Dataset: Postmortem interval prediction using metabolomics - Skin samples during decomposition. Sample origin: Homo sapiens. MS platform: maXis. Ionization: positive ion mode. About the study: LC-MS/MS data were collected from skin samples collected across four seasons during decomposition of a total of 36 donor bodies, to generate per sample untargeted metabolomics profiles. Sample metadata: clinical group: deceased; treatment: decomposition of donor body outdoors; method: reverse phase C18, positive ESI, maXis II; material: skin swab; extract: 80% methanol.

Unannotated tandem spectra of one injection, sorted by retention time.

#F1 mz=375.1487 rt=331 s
149.0616: 100;
150.0633: 31;
323.2287: 12;
105.0405: 11;
350.1732: 10;
281.1829: 10;
316.1291: 10;
357.2197: 9;
261.1212: 8;
326.1942: 8;
339.2557: 8;
359.2707: 8;
373.1350: 8;
175.0939: 8;
299.2014: 7;
189.0596: 7;
195.0299: 7;
229.1237: 7;
135.0080: 6;
152.0620: 6;
297.2404: 6;
373.1939: 5

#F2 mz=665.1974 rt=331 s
337.1059: 100;
353.0753: 21;
349.1898: 16;
338.1124: 13;
351.2129: 9;
351.0591: 7;
663.3450: 7;
365.1199: 6;
353.2095: 6;
102.0905: 6;
151.0289: 6;
233.0394: 6;
337.0396: 6;
227.0595: 5;
339.1066: 5;
631.4192: 5;
80.9387: 5;
389.2251: 5;
280.1951: 4;
135.1048: 4;
285.0475: 4;
227.1640: 4

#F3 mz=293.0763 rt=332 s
293.0783: 100;
277.2131: 10;
149.0594: 10;
127.1209: 6;
105.0651: 6;
267.2021: 5;
93.0689: 4;
126.0986: 4;
151.0733: 4;
177.1357: 4;
160.1210: 3;
231.1583: 3;
291.1943: 3;
251.1625: 3

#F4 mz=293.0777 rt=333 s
293.0811: 100;
291.1996: 6;
95.0445: 6;
245.1870: 5;
285.0560: 5;
107.0862: 5;
181.1237: 5;
237.1194: 5;
251.1576: 5;
291.2347: 5;
149.0349: 4;
259.1956: 4;
277.0528: 3;
277.1920: 3;
150.0603: 3;
105.0376: 3;
193.1335: 3;
233.1551: 2;
291.2754: 2;
291.1703: 2;
276.8598: 1

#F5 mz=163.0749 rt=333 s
163.0727: 100;
105.0358: 36;
105.0179: 19;
106.0353: 10

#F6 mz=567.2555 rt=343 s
337.1028: 100;
338.1006: 18;
133.0874: 10;
251.1231: 8;
565.3323: 6;
151.0960: 6;
337.0281: 6;
338.0655: 5;
153.0878: 5;
89.0629: 4

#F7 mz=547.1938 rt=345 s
337.1051: 100;
338.1068: 15;
233.0755: 14;
545.3391: 5

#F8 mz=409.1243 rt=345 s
409.1263: 100;
211.1611: 12;
351.1228: 11;
94.0621: 9;
91.0581: 8;
119.0541: 8;
390.2701: 8;
372.0789: 8;
261.0680: 7;
107.0887: 7;
407.1432: 7;
407.2294: 6;
257.1512: 6;
287.0988: 6;
245.0794: 6;
295.1678: 6;
328.1689: 6;
407.2570: 6;
225.1526: 5;
389.2377: 4;
402.8933: 4;
277.1443: 4

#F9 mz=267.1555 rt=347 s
267.1564: 100;
98.9834: 27;
91.0562: 17;
123.0750: 16;
211.1710: 16;
249.1404: 16;
95.0488: 15;
121.1015: 15;
99.0795: 14;
231.1358: 13;
109.0959: 13;
179.0735: 13;
205.1217: 13;
137.0596: 12;
251.2025: 12;
197.1169: 12;
223.1986: 11;
223.1625: 11;
173.0757: 10;
146.0947: 9;
205.1736: 9;
249.2003: 9

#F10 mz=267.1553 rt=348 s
267.1570: 100;
98.9833: 32;
211.1108: 27;
155.0463: 21;
251.2039: 14;
249.1414: 12;
165.1651: 11;
265.2410: 9;
125.1293: 9;
234.1528: 9;
109.0911: 8;
154.0558: 8;
181.1306: 7;
249.2073: 7;
179.0032: 7;
203.0421: 7;
217.0714: 6;
233.1615: 5;
215.1804: 5;
249.1715: 4;
211.0739: 4;
99.0073: 2

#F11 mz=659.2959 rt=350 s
345.1800: 100;
337.1017: 14;
346.1805: 13;
289.1194: 4

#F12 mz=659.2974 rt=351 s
347.1570: 100;
345.1798: 50;
337.1021: 48;
338.1068: 13;
291.0958: 12;
348.1511: 10;
346.1876: 9;
227.1228: 7;
365.1193: 5;
659.2982: 5;
605.3415: 5;
163.1564: 4;
235.0302: 4;
236.0323: 4

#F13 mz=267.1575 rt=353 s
267.1555: 100;
99.0807: 9;
223.1957: 9;
98.9828: 9;
249.1141: 9;
81.0756: 8;
178.0864: 8;
246.2856: 8;
233.1586: 7;
123.1242: 7;
183.1220: 7;
265.2434: 7;
137.0884: 7;
95.0849: 7;
205.1569: 7;
119.0838: 7;
251.1765: 6;
156.9883: 6;
175.1277: 5;
163.1505: 5;
170.9907: 5;
122.9777: 5

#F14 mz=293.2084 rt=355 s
293.2055: 100;
182.0452: 14;
219.1178: 8;
173.1331: 7;
153.1220: 6;
177.1216: 5;
277.2033: 5;
253.1607: 5;
82.0780: 4;
167.0897: 4;
275.1744: 4;
217.0680: 3;
291.1982: 3;
253.0147: 3

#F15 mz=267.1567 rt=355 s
267.1528: 100;
249.1345: 15;
133.0951: 14;
199.1620: 14;
159.1120: 13;
95.0877: 12;
198.1219: 10;
247.2418: 10;
139.0018: 9;
155.0984: 9;
251.1196: 9;
251.2039: 8;
179.1026: 6;
249.1699: 4;
223.2097: 4;
231.2019: 2

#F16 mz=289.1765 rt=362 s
289.1747: 100;
227.1270: 8;
153.0793: 8;
99.0450: 7;
247.1837: 7;
202.0873: 7;
267.2547: 6;
271.2201: 6;
187.1506: 6;
175.1205: 5;
251.2338: 5;
269.2488: 4;
253.1576: 3;
270.2483: 3

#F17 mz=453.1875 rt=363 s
453.1852: 100;
331.1343: 10;
435.2893: 5;
317.1776: 4;
307.1645: 4;
163.0793: 3;
295.0898: 3;
297.2117: 3;
407.2783: 3;
292.1953: 3;
176.0593: 3;
93.0523: 3;
415.2414: 3;
91.0575: 3;
451.2940: 3;
335.1628: 3;
110.0310: 3;
295.0482: 3;
366.1314: 3;
238.0569: 3;
149.0547: 3;
208.1899: 2

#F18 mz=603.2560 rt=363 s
365.1329: 100;
261.1089: 53;
366.1428: 17;
177.1143: 7;
367.1315: 5;
365.0304: 5

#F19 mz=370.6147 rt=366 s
163.0748: 100;
105.0335: 61;
164.0790: 13;
368.1377: 7;
317.0213: 5;
311.0426: 4;
106.0349: 4;
353.2752: 4

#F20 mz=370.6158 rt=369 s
163.0756: 100;
105.0346: 52;
164.0796: 8;
368.1470: 8;
311.0521: 6;
317.0199: 5

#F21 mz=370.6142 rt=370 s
163.0737: 100;
105.0339: 31;
106.0370: 12;
164.0817: 7;
368.1478: 5

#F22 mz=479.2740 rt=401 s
219.0050: 100;
479.2752: 91;
349.1396: 38;
405.2042: 33;
136.9989: 22;
423.2111: 21;
293.0759: 18;
191.0086: 15;
275.0685: 13;
249.1239: 9;
193.0644: 8;
465.3640: 8;
200.9925: 8;
237.0169: 7;
220.0087: 7;
173.0016: 7;
350.1420: 7;
406.2065: 6;
424.2079: 5;
477.2935: 4

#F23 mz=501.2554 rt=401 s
501.2569: 100;
445.1941: 9;
215.0421: 5;
427.1786: 4;
401.2034: 3;
345.1455: 2;
399.1879: 2;
371.1135: 2;
446.1893: 2;
485.3143: 2;
346.1399: 2;
343.1349: 2;
389.1210: 2;
327.1294: 1;
445.1482: 1;
499.3749: 1;
428.1841: 1;
261.1194: 1;
402.2098: 1;
447.1841: 1;
177.1093: 1;
443.3323: 1

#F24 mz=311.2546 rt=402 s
311.2541: 100;
171.1393: 10;
197.1547: 9;
191.1702: 9;
293.2397: 9;
95.0700: 7;
221.1395: 6;
245.1852: 6;
247.2065: 6;
207.1757: 5;
121.0249: 5;
295.2483: 5;
309.1803: 5;
265.2495: 5;
291.1716: 5;
294.2161: 5;
183.1614: 5;
137.1179: 5;
184.1063: 4;
266.2636: 4;
293.1776: 4;
81.0688: 2

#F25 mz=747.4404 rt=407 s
445.2318: 100;
446.2352: 26;
315.0995: 5;
389.1586: 5;
447.2351: 4

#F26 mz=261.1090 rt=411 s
261.1084: 100;
183.1374: 2;
205.2024: 2

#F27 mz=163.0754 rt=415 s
105.0314: 100

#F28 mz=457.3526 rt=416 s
457.3461: 100;
455.3315: 5;
173.1288: 5;
340.2855: 4;
391.2738: 4;
281.1967: 4;
313.2491: 4;
207.1788: 4;
237.1828: 3;
314.2128: 3;
413.3534: 3;
212.1961: 3;
114.0540: 3;
135.1143: 3;
191.1456: 3;
233.1278: 3;
203.0688: 3;
208.0689: 3;
229.2174: 3;
299.1163: 3;
399.2889: 3;
177.1233: 3

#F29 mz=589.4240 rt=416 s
589.4273: 100;
587.3798: 9;
337.1058: 4;
203.1571: 3;
161.1309: 3;
383.2000: 3;
181.0906: 2;
315.2345: 2;
476.1826: 2;
586.4760: 2;
570.3429: 2;
535.4163: 2;
161.9214: 2;
229.1694: 2;
314.0931: 2;
395.3698: 2;
121.0993: 2;
307.0980: 2;
311.2530: 2;
387.2040: 2;
409.2656: 2;
415.1489: 2

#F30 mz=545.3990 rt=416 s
545.4035: 100;
337.1046: 37;
338.1146: 5;
233.0677: 4;
525.3461: 4;
91.0563: 4;
281.2341: 4;
327.2505: 4;
169.0881: 4;
255.1846: 3;
165.0767: 3;
179.0695: 3;
193.0830: 3;
201.1634: 3;
338.0672: 3;
201.1230: 3;
543.3442: 3;
367.1104: 3;
277.1957: 3;
317.1762: 3;
189.1653: 3;
241.1413: 3

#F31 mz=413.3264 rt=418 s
413.3203: 100;
411.3635: 15;
394.3547: 5;
145.1010: 5;
95.0863: 5;
379.2777: 4;
271.1583: 4;
153.0793: 4;
278.2171: 4;
305.2635: 4;
393.3408: 4;
171.1267: 3;
109.1002: 3;
157.0896: 3;
357.1222: 3;
350.7057: 3;
107.0830: 3;
185.1321: 3;
203.1817: 3;
229.1891: 3;
301.1378: 3;
396.2905: 3

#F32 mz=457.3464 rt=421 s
457.3506: 100;
439.3639: 5;
231.1408: 4;
235.1803: 3;
97.1062: 3;
272.0846: 3;
275.1918: 3;
205.1179: 3;
268.1436: 3;
179.1016: 3;
163.0795: 3;
165.1197: 3;
217.1831: 3;
455.3174: 3;
273.0485: 3;
211.1966: 2;
306.2701: 2;
443.3669: 2;
438.3659: 2;
197.0150: 2;
369.3250: 2;
159.1155: 2

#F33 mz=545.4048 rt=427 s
545.4012: 100;
337.0993: 46;
175.1297: 13;
117.0910: 9;
233.0853: 8;
505.3441: 7;
267.1244: 7;
542.3387: 6;
338.1078: 6;
333.2487: 6;
149.0582: 6;
145.0887: 6;
314.1977: 5;
313.1980: 5;
319.6856: 5;
338.0832: 5;
543.2308: 5;
509.3855: 5;
179.0958: 5;
399.2543: 5;
193.0523: 5;
299.1792: 4

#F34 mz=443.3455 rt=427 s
443.3418: 100;
233.0814: 15;
355.2046: 11;
319.2309: 11;
441.3109: 9;
149.0535: 9;
173.1028: 8;
183.1160: 8;
232.1431: 7;
179.0576: 7;
301.2281: 7;
315.0962: 7;
281.1287: 7;
197.1365: 6;
217.1292: 6;
199.1112: 6;
243.1757: 6;
79.0554: 6;
313.2275: 6;
160.1218: 6;
173.1320: 6;
343.2932: 6

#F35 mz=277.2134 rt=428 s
277.2109: 100;
233.1380: 10;
223.1053: 7;
153.0835: 5;
205.0905: 4

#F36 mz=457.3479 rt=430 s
457.3490: 100;
455.3402: 19;
245.1603: 11;
235.0416: 11;
325.2868: 10;
95.0879: 9;
399.1754: 8;
215.1371: 7;
163.0794: 7;
84.0952: 6;
191.1873: 6;
207.0578: 6;
175.0967: 6;
439.3333: 6;
205.1918: 6;
235.1668: 6;
381.0684: 6;
239.1767: 5;
421.3730: 5;
237.2196: 5;
259.1834: 5;
326.3000: 5

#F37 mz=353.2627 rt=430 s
353.2615: 100;
331.3061: 12;
312.0611: 5;
334.2070: 5;
351.2796: 4;
310.2476: 4;
217.1626: 4;
311.1892: 4;
333.1810: 4;
230.1415: 3;
332.2863: 3;
313.2960: 3;
351.2011: 3;
310.2211: 2;
151.8421: 1

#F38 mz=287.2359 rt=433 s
287.2336: 100;
165.1077: 22;
149.0694: 20;
163.1156: 20;
149.0948: 16;
231.1657: 15

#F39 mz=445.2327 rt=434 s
445.2278: 100;
443.3295: 69;
443.2832: 20;
389.1680: 20;
429.3631: 14;
195.1114: 14;
427.3550: 14;
229.0604: 13;
255.2173: 11;
95.0776: 10;
233.2104: 10;
179.0760: 9;
157.0989: 9;
239.1600: 9;
187.1522: 9;
233.0777: 9;
257.1718: 9;
271.2038: 9;
253.1413: 8;
315.0947: 8;
393.3290: 8;
409.3284: 8

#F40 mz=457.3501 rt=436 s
455.3493: 100;
457.3462: 57;
439.3486: 28;
440.3569: 9;
173.1275: 8;
421.3439: 8;
422.3554: 7;
437.3433: 6;
271.1477: 6;
455.2715: 6;
205.1915: 6;
313.2609: 5;
404.3288: 5;
252.0037: 5;
190.1222: 5;
414.3424: 5;
420.3372: 5;
438.3537: 5;
327.1450: 5;
243.1867: 5;
266.0694: 5;
420.3816: 5

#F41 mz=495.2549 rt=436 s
495.2539: 100;
439.1899: 10;
493.3251: 7;
440.1965: 5;
383.1316: 3;
261.1004: 2;
308.0862: 2;
196.1643: 2;
257.1595: 2;
343.2341: 2;
275.1612: 1;
451.1075: 1;
457.2970: 1;
493.2625: 1;
236.1246: 1;
85.0650: 1;
233.1800: 1;
419.1835: 1;
493.4592: 1;
233.2141: 1;
209.1103: 1;
179.1019: 1

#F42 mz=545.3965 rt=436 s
545.4010: 100;
337.1076: 16;
337.0672: 3;
543.3667: 2;
233.0779: 2;
102.1043: 2;
175.1397: 2;
297.2198: 2;
286.1644: 1;
445.2707: 1;
309.2471: 1;
528.3136: 1;
237.1018: 1;
193.1011: 1;
205.0841: 1;
311.1834: 1;
337.1978: 1;
117.0934: 1;
385.2924: 1;
261.1219: 1;
493.2940: 1;
167.2128: 1

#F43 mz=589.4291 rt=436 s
589.4309: 100;
411.3628: 12;
587.2902: 9;
349.1957: 4;
295.2290: 4;
412.3749: 3;
251.0979: 3;
395.2088: 3;
573.4078: 3;
109.0057: 3;
307.2601: 2;
340.3160: 2;
215.1316: 2;
587.3567: 2;
123.0607: 2;
218.1973: 2;
395.3544: 2;
188.1267: 2;
387.2294: 2;
179.0785: 2;
135.1137: 2;
291.1570: 2

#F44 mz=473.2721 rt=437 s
315.1418: 100;
371.2086: 79;
471.3282: 77;
191.1802: 70;
411.3307: 50;
113.0236: 48;
343.1298: 45;
169.0859: 44;
233.0724: 41;
185.0140: 41;
231.0095: 40;
287.0574: 36;
261.1033: 32;
305.0906: 28;
177.1585: 25;
221.1406: 24;
399.2010: 23;
412.3226: 23;
259.0771: 19;
473.2750: 19;
372.1902: 19;
212.9989: 18

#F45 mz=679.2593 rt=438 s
365.1326: 100;
337.1022: 74;
366.1338: 23;
338.0968: 10;
677.4379: 8;
366.0655: 7;
677.4736: 6

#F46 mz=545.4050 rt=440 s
545.4022: 100;
337.1044: 84;
338.1030: 10;
543.3130: 10;
111.0449: 9;
233.0796: 9;
115.0712: 9;
265.2453: 7;
467.9927: 7;
313.1732: 7;
192.1897: 7;
336.9842: 7;
234.0733: 6;
377.1686: 6;
503.3844: 6;
275.1268: 6;
339.3216: 6;
301.2142: 6;
273.2492: 6;
293.0909: 6;
414.3864: 6;
373.2120: 6

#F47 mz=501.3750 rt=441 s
501.3722: 100;
261.1017: 14;
121.1043: 7;
499.2855: 6;
99.0400: 5;
183.0982: 5;
498.2822: 5;
293.1953: 4;
139.0677: 4;
225.1155: 4;
262.1030: 4;
175.1304: 4;
243.1198: 4;
483.3531: 4;
195.0250: 4;
245.1145: 4;
372.1327: 4;
383.2407: 4;
213.1532: 3;
281.2336: 3;
237.2273: 3;
265.1390: 3

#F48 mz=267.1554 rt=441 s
267.1544: 100;
209.1202: 9;
111.0820: 9;
251.2208: 9;
95.0879: 7;
248.2464: 7;
195.1537: 6;
249.1409: 5;
247.2529: 5

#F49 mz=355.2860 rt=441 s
331.3015: 100;
349.3152: 38;
93.0741: 31;
332.3078: 29;
275.2676: 25;
353.2209: 21;
111.9310: 20;
296.2720: 20;
247.2437: 19;
119.0844: 17;
147.0546: 17;
147.1182: 17;
293.2015: 16;
233.2212: 15;
331.2637: 15;
321.9137: 14;
353.2593: 13;
352.4282: 12;
350.9432: 12;
211.1030: 8;
78.0838: 6;
265.2603: 5

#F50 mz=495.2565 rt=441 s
295.2273: 100;
493.3525: 76;
165.0892: 52;
431.3396: 51;
95.0871: 48;
441.2030: 47;
167.1078: 43;
95.0425: 42;
180.1436: 39;
365.1822: 39;
98.1000: 38;
385.1350: 36;
459.3872: 35;
283.1441: 34;
296.1544: 34;
283.2604: 34;
121.1014: 33;
267.1192: 33;
455.3251: 33;
277.2234: 32;
123.1233: 31;
180.0438: 31

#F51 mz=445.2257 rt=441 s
445.2324: 100;
443.3259: 66;
443.2540: 27;
315.0929: 24;
411.3634: 15;
333.1059: 13;
316.0892: 12;
259.0042: 12;
411.2732: 10;
426.1576: 10;
443.2102: 9;
429.3382: 9;
299.2374: 9;
429.2924: 8;
195.1147: 8;
161.0930: 8;
163.0757: 8;
177.1655: 8;
259.0320: 8;
397.3752: 8;
429.3813: 8;
377.3456: 8

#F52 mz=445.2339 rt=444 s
445.2303: 100;
443.3346: 86;
343.1642: 16;
173.1311: 15;
81.0682: 15;
239.1215: 15;
233.0831: 14;
234.0584: 13;
266.2580: 13;
125.0568: 13;
427.3179: 12;
315.0909: 12;
111.1200: 12;
167.0704: 11;
425.3018: 11;
317.2908: 11;
159.0242: 11;
115.0802: 10;
247.1113: 10;
211.1467: 10;
236.2151: 10;
367.3248: 10

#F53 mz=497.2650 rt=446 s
497.2721: 100;
277.2099: 34;
295.2268: 33;
261.1056: 33;
111.0789: 29;
177.1237: 26;
183.1700: 24;
151.0714: 22;
213.1130: 18;
495.3841: 18;
214.1775: 17;
179.0957: 16;
161.1273: 16;
249.1934: 15;
335.2208: 15;
345.2292: 15;
97.1056: 14;
157.0860: 14;
95.0188: 14;
227.1356: 14;
441.1317: 14;
209.1191: 13

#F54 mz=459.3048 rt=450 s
199.0286: 100;
457.3346: 50;
457.3503: 47;
327.1436: 45;
273.1012: 41;
443.3160: 33;
133.1041: 32;
395.3217: 29;
139.1609: 26;
209.2016: 26;
163.1285: 25;
329.1821: 24;
441.2912: 24;
259.1584: 24;
97.0842: 23;
217.0266: 23;
253.0692: 22;
123.1199: 21;
407.3385: 21;
275.1680: 20;
281.1481: 20;
225.0779: 18

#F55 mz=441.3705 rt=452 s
423.3575: 100;
441.3664: 76;
405.3676: 59;
405.3170: 56;
205.1904: 52;
425.3161: 52;
233.0813: 51;
205.1482: 50;
395.3547: 45;
299.2726: 42;
229.2059: 42;
183.0944: 41;
235.1676: 41;
177.1689: 40;
107.0835: 39;
123.1126: 39;
287.2055: 38;
376.3489: 36;
189.1607: 35;
423.3181: 35;
439.3224: 35;
105.0736: 33

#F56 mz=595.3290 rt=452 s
180.9912: 100;
521.2477: 63;
465.1827: 38;
522.2571: 34;
293.0987: 34;
411.3568: 32;
278.9871: 31;
237.0481: 30;
593.4362: 29;
466.1958: 27;
539.2469: 23;
98.9975: 23;
412.3556: 23;
575.4254: 22;
592.3867: 20;
297.0006: 20;
253.1562: 19;
593.3647: 19;
183.0058: 18;
307.0384: 18;
135.1092: 18;
413.3486: 18

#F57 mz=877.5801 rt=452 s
877.5862: 100;
95.0839: 7;
430.3766: 6;
707.4045: 5;
257.0928: 5;
840.4693: 5;
341.3191: 5;
607.4302: 5;
745.4207: 5;
273.1814: 5;
483.2816: 5;
563.3038: 5;
157.1069: 4;
409.2975: 4;
435.3607: 4;
723.3663: 4;
861.6363: 4;
439.3541: 4;
184.0654: 4;
451.2416: 4;
503.3103: 4;
717.4269: 4

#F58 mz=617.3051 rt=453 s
617.3058: 100;
315.0976: 16;
269.1319: 9;
275.0284: 4;
389.1677: 4;
259.0285: 3;
487.1723: 3;
333.1053: 3;
543.2377: 2;
331.0932: 2;
561.2401: 2;
179.0631: 2;
615.4323: 2;
615.3898: 2;
177.0297: 2;
180.0700: 2;
270.1287: 2;
613.9154: 2;
597.4781: 1;
233.0991: 1;
325.1539: 1;
543.1974: 1

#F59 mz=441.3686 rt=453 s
423.3657: 100;
424.3730: 62;
219.1722: 56;
405.3444: 54;
235.1681: 48;
161.1374: 47;
199.1478: 42;
424.3524: 40;
95.0905: 29;
406.3392: 27;
189.1606: 27;
179.1398: 27;
205.1983: 26;
163.1473: 25;
423.3076: 25;
406.3079: 25;
171.1114: 23;
241.1973: 23;
269.2170: 21;
109.1008: 20;
236.1707: 20;
325.2993: 20

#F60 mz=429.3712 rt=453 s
429.3653: 100;
411.3658: 21;
393.3492: 17;
327.2043: 15;
95.0834: 15;
412.3699: 13;
175.1058: 12;
427.3369: 12;
343.2971: 11;
191.1055: 10;
299.2351: 10;
225.1770: 10;
247.2354: 10;
413.3508: 10;
427.3753: 9;
346.2798: 9;
199.1029: 8;
395.3151: 8;
185.1312: 8;
357.3105: 8;
210.1182: 8;
257.1747: 8
